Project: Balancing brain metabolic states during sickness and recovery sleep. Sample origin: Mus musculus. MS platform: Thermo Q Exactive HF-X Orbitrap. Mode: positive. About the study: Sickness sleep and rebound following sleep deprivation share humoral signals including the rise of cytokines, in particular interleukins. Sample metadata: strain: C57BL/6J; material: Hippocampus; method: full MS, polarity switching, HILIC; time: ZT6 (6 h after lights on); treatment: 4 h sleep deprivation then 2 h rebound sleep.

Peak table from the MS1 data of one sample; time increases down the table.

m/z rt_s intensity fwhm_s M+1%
344.2216 90 1.2e6 6 -
326.1423 90 1.2e6 16 -
115.0541 90 1.2e6 17 -
104.0530 90 1.0e6 17 -
208.1694 90 1.0e6 16 -
141.8953 90 1.0e6 18 -
595.6128 90 9.9e5 18 -
173.1324 90 9.6e5 14 -
798.5314 90 8.8e5 21 -
460.2688 90 8.7e5 12 -
221.1170 90 8.1e5 22 -
442.2107 90 7.9e5 18 -
89.6172 90 7.7e5 13 -
190.3950 90 7.4e5 12 -
108.3096 90 7.1e5 11 -
190.3971 90 6.7e5 8 -
427.3053 90 6.2e5 11 -
81.3289 90 5.6e5 19 -
312.3257 91 4.0e6 22 28
109.1011 91 3.5e6 23 -
71.3231 91 2.8e6 20 -
642.6023 91 2.4e6 22 -
71.3237 91 2.3e6 21 -
345.2742 91 2.1e6 14 -
263.2366 91 1.8e6 12 -
373.2943 91 1.6e6 13 -
356.2871 91 1.5e6 14 -
81.0698 91 1.4e6 18 -
282.9056 91 1.2e6 7 -
256.2270 91 1.2e6 11 -
129.0545 91 1.1e6 16 -
424.3626 91 1.1e6 12 -
553.5659 91 1.1e6 18 -
326.3049 91 9.7e5 11 -
226.2164 91 9.5e5 20 -
83.0491 91 9.0e5 16 -
121.0647 91 8.7e5 17 -
299.1483 91 8.6e5 20 -
108.3086 91 8.1e5 16 -
459.2373 91 7.8e5 12 -
